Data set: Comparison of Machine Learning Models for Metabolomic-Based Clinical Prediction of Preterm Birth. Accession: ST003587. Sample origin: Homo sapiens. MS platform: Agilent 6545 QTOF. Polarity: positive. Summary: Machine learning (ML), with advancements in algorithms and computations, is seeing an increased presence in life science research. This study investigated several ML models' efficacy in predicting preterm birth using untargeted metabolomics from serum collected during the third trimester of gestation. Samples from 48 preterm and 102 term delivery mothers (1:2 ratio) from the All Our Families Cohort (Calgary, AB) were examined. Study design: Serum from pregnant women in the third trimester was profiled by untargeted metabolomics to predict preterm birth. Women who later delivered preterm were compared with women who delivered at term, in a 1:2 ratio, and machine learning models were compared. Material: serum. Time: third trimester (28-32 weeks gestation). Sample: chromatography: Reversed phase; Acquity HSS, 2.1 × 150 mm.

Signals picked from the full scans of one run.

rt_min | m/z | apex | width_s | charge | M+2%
7.60 | 637.412 | 1.3e3 | 11 | 1 | -
7.60 | 503.828 | 8.1e2 | 10 | - | -
7.60 | 148.562 | 7.0e2 | 4 | - | -
7.61 | 239.125 | 2.1e3 | 4 | - | -
7.61 | 199.132 | 7.7e2 | 3 | - | -
7.61 | 405.250 | 5.6e2 | 3 | - | -
7.61 | 136.060 | 5.5e2 | 4 | - | -
7.61 | 221.151 | 6.0e2 | 8 | - | -
7.62 | 593.385 | 1.0e3 | 11 | 1 | -
7.62 | 239.162 | 6.1e2 | 5 | - | -
7.64 | 90.008 | 6.7e2 | 29 | - | -
7.64 | 500.378 | 9.3e2 | 8 | - | -
7.64 | 491.282 | 9.1e2 | 9 | - | -
7.65 | 469.268 | 5.7e2 | 12 | - | -
7.66 | 225.128 | 1.2e3 | 6 | - | -
7.66 | 549.356 | 8.9e2 | 10 | - | -
7.66 | 238.142 | 7.6e2 | 8 | - | -
7.66 | 286.143 | 2.1e3 | 3 | 1 | -
7.67 | 122.964 | 1.1e3 | 76 | - | -
7.68 | 277.141 | 1.4e3 | 5 | - | -
7.68 | 221.114 | 1.2e3 | 4 | - | -
7.68 | 249.109 | 9.7e2 | 4 | - | -
7.68 | 142.976 | 6.6e2 | 52 | - | -
7.68 | 203.147 | 6.2e2 | 5 | - | -
7.70 | 548.340 | 1.9e3 | 6 | - | -
7.70 | 425.243 | 5.5e2 | 12 | - | -
7.70 | 315.216 | 3.4e3 | 7 | 1 | -
7.70 | 535.307 | 5.3e2 | 12 | - | -
7.71 | 203.104 | 1.6e3 | 4 | - | -
7.71 | 181.122 | 1.1e3 | 4 | - | -
7.71 | 333.226 | 5.2e2 | 6 | - | -
7.71 | 576.283 | 5.3e2 | 4 | - | -
7.72 | 206.118 | 2.3e3 | 3 | - | -
7.72 | 268.188 | 2.2e3 | 8 | 1 | -
7.72 | 519.293 | 2.0e3 | 3 | 1 | -
7.72 | 541.273 | 1.4e3 | 4 | 1 | -
7.72 | 253.141 | 1.3e3 | 4 | - | -
7.72 | 288.645 | 1.2e3 | 7 | 2 | -
7.72 | 592.255 | 7.7e2 | 3 | - | -
7.72 | 343.295 | 6.8e2 | 3 | - | -
7.72 | 383.166 | 6.1e2 | 6 | - | -
7.72 | 274.023 | 5.6e2 | 5 | - | -
7.73 | 279.156 | 2.4e3 | 6 | 1 | -
7.73 | 237.146 | 1.4e3 | 6 | - | -
7.73 | 185.154 | 8.1e2 | 4 | - | -
7.73 | 231.063 | 7.5e2 | 4 | - | -
7.73 | 303.267 | 7.0e2 | 5 | - | -
7.74 | 297.167 | 8.7e2 | 12 | - | -
7.75 | 208.133 | 2.7e3 | 4 | 1 | -
7.75 | 271.190 | 2.6e3 | 3 | 1 | -
7.75 | 289.201 | 2.2e3 | 3 | 1 | -
7.75 | 281.172 | 1.0e3 | 14 | - | -
7.75 | 184.591 | 8.7e2 | 3 | - | -
7.75 | 191.146 | 5.4e2 | 4 | - | -
7.75 | 180.102 | 6.6e2 | 4 | - | -
7.75 | 164.078 | 5.4e2 | 2 | - | -
7.76 | 213.128 | 1.4e3 | 4 | - | -
7.76 | 329.194 | 6.5e2 | 3 | - | -
7.76 | 429.247 | 5.8e2 | 3 | - | -
7.77 | 333.165 | 6.2e2 | 8 | - | -
7.79 | 363.213 | 8.2e2 | 3 | - | -
7.79 | 255.167 | 1.3e3 | 5 | - | -
7.80 | 294.206 | 5.7e2 | 5 | - | -
7.80 | 327.191 | 5.3e2 | 4 | - | -
7.80 | 316.188 | 1.1e3 | 4 | - | -
7.82 | 172.169 | 1.3e3 | 4 | - | -
7.82 | 177.007 | 5.3e2 | 28 | - | -
7.82 | 242.284 | 1.9e3 | 4 | - | -
7.82 | 208.065 | 6.8e2 | 4 | - | -
7.82 | 356.279 | 5.3e2 | 4 | - | -
7.83 | 405.187 | 2.0e3 | 4 | 1 | -
7.84 | 139.581 | 5.4e2 | 3 | - | -
7.85 | 119.067 | 6.0e2 | 3 | - | -
7.86 | 180.136 | 2.8e3 | 4 | - | -
7.86 | 251.125 | 1.1e3 | 5 | - | -
7.86 | 230.248 | 2.5e3 | 6 | 1 | -
7.86 | 483.255 | 1.5e3 | 3 | 1 | -
7.86 | 109.101 | 7.1e2 | 5 | - | -
7.86 | 391.207 | 6.4e2 | 6 | - | -
7.86 | 214.253 | 6.3e2 | 7 | - | -
7.87 | 247.167 | 7.2e2 | 4 | - | -
7.87 | 645.390 | 5.7e2 | 10 | - | -
7.87 | 601.365 | 9.9e2 | 10 | 2 | -
7.88 | 579.364 | 2.1e3 | 12 | - | -
7.88 | 411.198 | 8.3e2 | 4 | - | -
7.88 | 293.135 | 6.2e2 | 9 | - | -
7.89 | 431.261 | 2.0e3 | 6 | - | -
7.89 | 667.419 | 6.1e2 | 12 | - | -
7.90 | 557.841 | 9.8e2 | 10 | - | -
7.90 | 262.178 | 8.5e2 | 4 | - | -
7.90 | 576.874 | 6.0e2 | 9 | 2 | -
7.90 | 535.339 | 2.8e3 | 11 | 1 | -
7.90 | 359.239 | 1.6e3 | 10 | 1 | -
7.90 | 623.391 | 1.1e3 | 13 | - | -
7.90 | 61.007 | 7.2e2 | 29 | - | -
7.91 | 510.835 | 8.6e2 | 10 | 2 | -
7.91 | 532.848 | 8.0e2 | 10 | 2 | -
7.91 | 530.388 | 6.7e2 | 11 | - | -
7.91 | 503.318 | 2.0e3 | 7 | - | -
7.91 | 557.339 | 1.7e3 | 11 | - | -
7.91 | 513.814 | 1.2e3 | 9 | - | -
7.91 | 442.336 | 9.7e2 | 11 | - | -
7.91 | 486.362 | 8.2e2 | 11 | - | -
7.91 | 304.230 | 7.9e2 | 4 | - | -
7.91 | 398.310 | 5.4e2 | 11 | - | -
7.92 | 583.254 | 1.6e3 | 4 | - | -
7.92 | 295.151 | 1.4e3 | 5 | - | -
7.92 | 554.861 | 7.2e2 | 10 | - | -
7.92 | 579.854 | 8.1e2 | 10 | - | -
7.92 | 295.187 | 8.1e2 | 5 | - | -
7.94 | 513.313 | 2.1e3 | 11 | 1 | -
7.94 | 150.513 | 8.0e2 | 4 | - | -
7.94 | 584.256 | 5.6e2 | 4 | - | -
7.94 | 535.827 | 1.1e3 | 10 | - | -
7.94 | 175.024 | 8.4e2 | 5 | - | -
7.94 | 488.822 | 8.3e2 | 11 | 2 | -
7.95 | 633.254 | 2.9e3 | 3 | 1 | -
7.95 | 239.162 | 2.3e3 | 4 | 1 | -
7.95 | 315.213 | 1.2e3 | 5 | - | -
7.95 | 180.012 | 1.0e3 | 3 | - | -
7.95 | 469.789 | 9.6e2 | 11 | 2 | -
7.95 | 162.038 | 8.7e2 | 4 | - | -
7.95 | 157.501 | 8.0e2 | 4 | - | -
7.95 | 466.809 | 7.3e2 | 13 | 2 | -
7.95 | 219.047 | 3.8e3 | 4 | 1 | -
7.95 | 347.040 | 2.3e3 | 2 | 2 | -
7.95 | 302.999 | 2.2e3 | 3 | 1 | -
7.95 | 179.014 | 2.0e3 | 4 | 2 | -
7.95 | 236.073 | 1.3e3 | 4 | - | -
7.95 | 129.001 | 1.3e3 | 4 | - | -
7.95 | 459.068 | 8.6e2 | 5 | 1 | -
7.95 | 328.151 | 8.5e2 | 3 | - | -
7.95 | 171.027 | 7.3e2 | 5 | - | -
7.95 | 259.533 | 6.3e2 | 4 | - | -
7.95 | 445.162 | 5.3e2 | 7 | - | -
7.96 | 150.016 | 2.4e3 | 4 | - | -
7.96 | 180.963 | 1.6e3 | 4 | - | -
7.96 | 266.520 | 1.4e3 | 3 | 2 | -
7.96 | 491.802 | 1.1e3 | 11 | - | -
7.96 | 158.519 | 1.1e3 | 4 | 2 | -
7.96 | 239.020 | 7.1e2 | 3 | - | -
7.96 | 321.166 | 1.8e3 | 3 | 1 | -
7.96 | 339.177 | 8.3e2 | 9 | - | -
7.98 | 469.287 | 2.2e3 | 11 | - | -
7.98 | 191.146 | 5.9e2 | 4 | - | -
7.98 | 243.135 | 5.9e2 | 6 | - | -
7.98 | 385.221 | 2.2e3 | 3 | 1 | -
7.98 | 367.211 | 1.5e3 | 6 | - | -
7.98 | 447.776 | 9.8e2 | 11 | - | -
7.98 | 303.156 | 7.2e2 | 5 | - | -
7.98 | 402.247 | 6.3e2 | 4 | - | -
7.98 | 423.178 | 5.5e2 | 3 | - | -
7.99 | 425.260 | 1.8e3 | 11 | - | -
7.99 | 212.088 | 7.8e2 | 4 | - | -
7.99 | 444.796 | 7.1e2 | 12 | - | -
8.00 | 379.208 | 1.5e3 | 3 | - | -
8.00 | 301.252 | 8.2e2 | 3 | - | -
8.00 | 172.169 | 2.3e3 | 4 | - | -
8.01 | 425.762 | 7.2e2 | 12 | - | -
8.01 | 277.140 | 1.7e3 | 7 | - | -
8.01 | 223.167 | 5.5e2 | 5 | - | -
8.01 | 422.782 | 5.5e2 | 10 | - | -
8.02 | 251.162 | 6.0e2 | 8 | - | -
8.03 | 273.145 | 6.7e2 | 15 | - | -
8.03 | 403.749 | 5.6e2 | 11 | - | -
8.04 | 385.138 | 1.2e3 | 3 | - | -
8.05 | 265.104 | 9.4e2 | 3 | - | -
8.05 | 397.183 | 5.4e2 | 5 | - | -
8.05 | 125.986 | 2.9e3 | 54 | - | -
8.05 | 247.130 | 2.0e3 | 4 | - | -
8.05 | 199.170 | 5.7e2 | 4 | - | -
8.05 | 498.290 | 5.6e2 | 11 | - | -
8.06 | 249.146 | 3.4e3 | 10 | - | -
8.06 | 225.148 | 1.3e3 | 4 | - | -
8.06 | 223.130 | 9.6e2 | 5 | - | -
8.06 | 381.234 | 8.6e2 | 11 | 2 | -
8.06 | 84.959 | 1.4e3 | 55 | - | -
8.07 | 275.184 | 8.5e2 | 3 | - | -
8.07 | 739.479 | 5.8e2 | 11 | - | -
8.08 | 332.183 | 6.6e2 | 3 | - | -
8.08 | 209.153 | 1.4e3 | 4 | - | -
8.08 | 695.453 | 5.9e2 | 12 | - | -
8.10 | 261.110 | 1.2e3 | 4 | - | -
8.10 | 505.297 | 6.3e2 | 7 | - | -
8.10 | 358.294 | 1.2e3 | 4 | - | -
8.11 | 307.187 | 3.6e3 | 3 | 1 | -
8.11 | 461.271 | 7.1e2 | 9 | - | -
8.11 | 178.123 | 6.1e2 | 5 | - | -
8.12 | 367.210 | 1.4e3 | 4 | - | -
8.12 | 212.088 | 1.4e3 | 4 | - | -
8.12 | 385.221 | 1.8e3 | 3 | 1 | -
8.12 | 222.154 | 5.3e2 | 8 | - | -
8.12 | 232.601 | 5.2e2 | 4 | - | -
8.13 | 402.248 | 1.2e3 | 3 | - | -
8.13 | 425.214 | 1.1e3 | 6 | - | -
8.13 | 417.245 | 9.6e2 | 7 | - | -
8.13 | 225.128 | 5.2e2 | 7 | - | -
8.13 | 147.031 | 7.4e2 | 96 | - | -
8.13 | 325.161 | 5.8e2 | 18 | - | -
8.14 | 265.104 | 1.4e3 | 4 | - | -
8.16 | 305.172 | 8.8e2 | 7 | - | -
8.16 | 265.141 | 5.6e2 | 10 | - | -
8.18 | 81.520 | 8.4e2 | 29 | - | -
8.19 | 299.182 | 2.9e3 | 4 | 1 | -
8.19 | 373.219 | 7.8e2 | 5 | - | -
8.19 | 257.070 | 5.9e2 | 4 | - | -
8.20 | 450.320 | 1.1e3 | 4 | - | -
8.20 | 414.299 | 9.9e2 | 3 | - | -
8.20 | 432.309 | 8.8e2 | 4 | - | -
8.20 | 285.065 | 7.7e2 | 3 | - | -
8.20 | 652.400 | 6.0e2 | 9 | 2 | -
8.21 | 302.305 | 2.4e3 | 4 | 1 | -
8.21 | 472.302 | 1.6e3 | 4 | 1 | -
8.22 | 223.167 | 7.2e2 | 11 | - | -
8.22 | 630.888 | 5.8e2 | 11 | - | -
8.22 | 606.382 | 1.8e3 | 6 | - | -
8.22 | 299.146 | 1.6e3 | 4 | 1 | -
8.23 | 608.374 | 1.2e3 | 10 | 2 | -
8.23 | 219.135 | 2.5e3 | 4 | - | -
8.23 | 630.386 | 8.7e2 | 11 | - | -
8.23 | 607.396 | 7.2e2 | 9 | - | -
8.23 | 201.185 | 5.7e2 | 14 | - | -
8.23 | 309.130 | 5.4e2 | 5 | - | -
8.24 | 330.245 | 1.1e3 | 4 | - | -
8.24 | 558.419 | 9.3e2 | 7 | - | -
8.25 | 253.141 | 1.6e3 | 4 | - | -
8.25 | 213.148 | 1.0e3 | 4 | - | -
8.25 | 586.862 | 9.6e2 | 11 | 2 | -
8.25 | 155.570 | 8.5e2 | 4 | - | -
8.26 | 316.188 | 9.4e2 | 4 | - | -
8.26 | 275.122 | 9.3e2 | 5 | - | -
8.26 | 387.180 | 2.7e3 | 4 | 1 | -
8.27 | 404.206 | 2.0e3 | 3 | - | -
8.27 | 564.348 | 1.9e3 | 10 | 2 | -
8.27 | 425.135 | 1.5e3 | 4 | 1 | -
8.27 | 586.360 | 1.3e3 | 11 | - | -
8.27 | 583.882 | 6.7e2 | 11 | 2 | -
8.27 | 258.279 | 6.2e2 | 4 | - | -
8.27 | 561.869 | 6.3e2 | 11 | 2 | -
8.28 | 307.151 | 5.8e2 | 19 | - | -
8.29 | 291.205 | 8.0e2 | 4 | - | -
8.29 | 269.209 | 7.3e2 | 4 | - | -
8.29 | 542.334 | 1.8e3 | 10 | 2 | -
8.29 | 517.843 | 6.2e2 | 10 | - | -
8.30 | 285.205 | 2.8e3 | 3 | 1 | -
8.30 | 303.216 | 2.1e3 | 4 | 1 | -
8.30 | 191.599 | 6.7e2 | 4 | - | -
8.30 | 759.426 | 6.4e2 | 2 | - | -
8.31 | 335.182 | 1.4e3 | 4 | - | -
8.31 | 259.130 | 7.4e2 | 8 | - | -
8.31 | 309.203 | 6.2e2 | 4 | - | -
8.31 | 171.086 | 6.0e2 | 2 | - | -
8.31 | 101.950 | 8.5e2 | 54 | - | -
8.31 | 269.207 | 6.9e2 | 4 | - | -
8.31 | 725.462 | 5.7e2 | 14 | - | -
8.32 | 539.856 | 6.9e2 | 12 | - | -
8.32 | 418.253 | 8.3e2 | 12 | - | -
8.32 | 374.226 | 7.9e2 | 12 | 2 | -
8.33 | 520.321 | 1.8e3 | 11 | 2 | -
8.33 | 396.240 | 8.5e2 | 12 | 2 | -
8.33 | 253.178 | 1.5e3 | 8 | - | -
8.33 | 105.562 | 5.4e2 | 4 | - | -
8.34 | 305.208 | 9.1e2 | 7 | - | -
8.34 | 280.190 | 7.7e2 | 4 | - | -
8.34 | 126.075 | 6.1e2 | 3 | - | -
8.34 | 540.358 | 5.3e2 | 11 | - | -
8.35 | 681.437 | 1.2e3 | 13 | 1 | -
8.36 | 476.295 | 1.4e3 | 12 | - | -
8.36 | 235.130 | 6.1e2 | 5 | - | -
8.36 | 638.414 | 5.8e2 | 14 | - | -
8.36 | 412.320 | 5.7e2 | 3 | - | -
8.37 | 254.120 | 2.7e3 | 4 | 1 | -
8.37 | 498.308 | 1.5e3 | 12 | 2 | -
8.37 | 313.234 | 5.4e2 | 4 | - | -
8.37 | 343.208 | 6.3e2 | 14 | - | -
8.37 | 191.106 | 6.1e2 | 4 | - | -
8.38 | 637.410 | 1.8e3 | 17 | - | -
8.38 | 279.192 | 1.6e3 | 10 | - | -
8.38 | 495.830 | 6.4e2 | 11 | - | -
8.38 | 212.077 | 5.4e2 | 3 | - | -
8.38 | 263.161 | 3.4e3 | 4 | 1 | -
8.38 | 224.604 | 3.1e3 | 4 | 2 | -
8.38 | 221.117 | 2.5e3 | 3 | 1 | -
8.38 | 388.200 | 2.1e3 | 3 | 2 | -
8.38 | 453.178 | 1.8e3 | 3 | 1 | -
8.38 | 311.146 | 1.5e3 | 7 | - | -
8.38 | 476.185 | 1.4e3 | 4 | - | -
8.38 | 175.111 | 1.4e3 | 3 | - | -
8.38 | 255.156 | 1.3e3 | 4 | - | -
8.38 | 459.195 | 1.1e3 | 3 | - | -
8.38 | 208.065 | 6.4e2 | 4 | - | -
8.39 | 414.285 | 1.2e3 | 3 | - | -
8.39 | 333.166 | 7.4e2 | 4 | - | -
8.39 | 449.167 | 7.1e2 | 4 | - | -
8.39 | 470.169 | 6.4e2 | 3 | - | -
8.39 | 232.590 | 1.5e3 | 4 | 2 | -
8.39 | 233.590 | 9.1e2 | 4 | 2 | -
8.39 | 342.176 | 7.7e2 | 2 | 2 | -
8.39 | 203.107 | 7.5e2 | 3 | - | -
8.39 | 161.096 | 6.0e2 | 4 | - | -
8.39 | 291.156 | 5.7e2 | 11 | - | -
8.40 | 339.154 | 1.6e3 | 4 | - | -
8.40 | 178.580 | 1.3e3 | 3 | - | -
8.40 | 450.320 | 6.3e2 | 4 | - | -
8.40 | 593.386 | 2.9e3 | 11 | 1 | -
8.40 | 367.172 | 1.9e3 | 4 | - | -
8.40 | 262.143 | 1.5e3 | 4 | - | -
8.40 | 374.163 | 9.9e2 | 4 | - | -
8.40 | 473.817 | 5.9e2 | 14 | 2 | -
8.40 | 472.301 | 5.9e2 | 3 | - | -
8.40 | 114.502 | 5.7e2 | 4 | - | -
8.40 | 208.099 | 5.4e2 | 4 | - | -
8.41 | 275.161 | 2.3e3 | 12 | 1 | -
8.41 | 315.135 | 1.5e3 | 3 | 2 | -
8.41 | 137.523 | 9.4e2 | 3 | - | -
8.41 | 199.093 | 6.7e2 | 4 | - | -
8.41 | 294.609 | 5.2e2 | 5 | - | -
8.42 | 151.538 | 3.9e3 | 4 | 2 | -
8.42 | 531.219 | 3.0e3 | 3 | 1 | -
8.42 | 467.166 | 2.7e3 | 3 | 1 | -
8.42 | 463.232 | 1.1e3 | 4 | 1 | -
8.42 | 347.182 | 9.2e2 | 4 | - | -
8.42 | 242.070 | 8.2e2 | 2 | - | -
8.42 | 476.796 | 7.1e2 | 10 | - | -
8.42 | 172.052 | 7.0e2 | 4 | - | -
8.42 | 93.989 | 6.8e2 | 4 | - | -
8.42 | 269.172 | 2.0e3 | 4 | 1 | -
8.42 | 307.048 | 1.6e3 | 4 | - | -
8.42 | 231.135 | 1.0e3 | 4 | - | -
8.42 | 309.166 | 6.8e2 | 13 | - | -
8.42 | 526.264 | 5.4e2 | 3 | - | -
8.43 | 233.153 | 1.2e3 | 4 | - | -
8.43 | 550.363 | 1.0e3 | 11 | - | -
8.43 | 588.430 | 6.9e2 | 11 | - | -
8.43 | 159.525 | 5.9e2 | 5 | - | -
8.43 | 121.028 | 5.5e2 | 4 | - | -
8.44 | 174.559 | 6.6e2 | 4 | - | -
8.44 | 549.360 | 3.9e3 | 11 | - | -
8.44 | 251.127 | 2.0e3 | 4 | 1 | -
8.44 | 379.208 | 1.5e3 | 4 | 1 | -
8.44 | 209.117 | 1.3e3 | 3 | - | -
8.45 | 454.282 | 1.4e3 | 10 | - | -
8.45 | 255.099 | 1.1e3 | 5 | - | -
8.47 | 437.192 | 2.8e3 | 4 | 1 | -
8.47 | 454.783 | 7.4e2 | 12 | - | -
8.47 | 439.229 | 1.2e3 | 5 | - | -
8.47 | 544.404 | 9.3e2 | 11 | - | -
8.48 | 343.208 | 7.2e2 | 4 | - | -
8.49 | 333.203 | 2.9e3 | 4 | 1 | -
8.50 | 432.268 | 9.0e2 | 13 | 2 | -
8.51 | 561.360 | 1.6e3 | 7 | 1 | -
8.51 | 445.198 | 1.5e3 | 11 | - | -
8.51 | 500.378 | 1.1e3 | 12 | - | -
8.51 | 219.174 | 1.0e3 | 5 | - | -
8.51 | 489.302 | 1.8e3 | 7 | 1 | -
8.51 | 160.957 | 7.4e2 | 85 | - | -
8.52 | 363.177 | 3.3e3 | 3 | 1 | -
8.52 | 462.311 | 1.3e3 | 10 | - | -
8.53 | 387.235 | 6.3e2 | 3 | - | -
8.53 | 395.203 | 6.0e2 | 4 | - | -
8.53 | 231.136 | 2.6e3 | 4 | - | -
8.53 | 339.177 | 2.2e3 | 5 | 1 | -
8.53 | 277.141 | 8.5e2 | 5 | - | -
8.53 | 410.255 | 6.5e2 | 11 | - | -
8.54 | 183.174 | 6.7e2 | 5 | - | -
8.55 | 122.096 | 7.6e2 | 6 | - | -
8.55 | 431.260 | 6.1e2 | 3 | - | -
8.55 | 121.088 | 6.8e2 | 4 | - | -
8.56 | 456.352 | 1.1e3 | 9 | - | -
8.56 | 637.895 | 6.4e2 | 10 | - | -
8.56 | 305.208 | 3.3e3 | 8 | - | -
8.56 | 269.208 | 1.5e3 | 4 | - | -
8.56 | 659.407 | 6.3e2 | 12 | - | -
8.57 | 475.287 | 6.9e2 | 6 | - | -
8.58 | 128.951 | 1.6e3 | 130 | - | -
8.58 | 563.339 | 5.9e2 | 9 | - | -
8.59 | 186.185 | 1.1e3 | 7 | - | -
8.59 | 451.163 | 8.7e2 | 8 | - | -
8.59 | 321.166 | 6.4e2 | 6 | - | -
8.59 | 615.882 | 6.8e2 | 10 | 2 | -
8.59 | 453.166 | 5.6e2 | 3 | - | -
8.60 | 249.146 | 1.2e3 | 4 | - | -
8.60 | 415.210 | 1.1e3 | 3 | 1 | -
8.60 | 513.314 | 5.4e2 | 15 | - | -
8.61 | 473.145 | 9.9e2 | 9 | - | -
8.61 | 612.903 | 5.4e2 | 10 | - | -
8.61 | 186.956 | 1.1e3 | 126 | - | -
8.61 | 491.299 | 7.4e2 | 18 | - | -
8.61 | 245.151 | 5.2e2 | 15 | - | -
8.62 | 308.125 | 2.1e3 | 4 | 1 | -
8.62 | 615.381 | 1.2e3 | 10 | - | -
8.62 | 347.182 | 5.8e2 | 4 | - | -
8.62 | 353.193 | 5.8e2 | 6 | - | -
8.63 | 286.143 | 1.4e3 | 3 | 1 | -
8.63 | 469.287 | 9.8e2 | 13 | - | -
8.63 | 593.869 | 7.0e2 | 10 | 2 | -
8.64 | 590.890 | 5.3e2 | 10 | 2 | -
8.64 | 306.208 | 9.0e2 | 10 | - | -
8.64 | 252.123 | 5.9e2 | 4 | - | -
8.65 | 447.273 | 1.3e3 | 15 | 2 | -
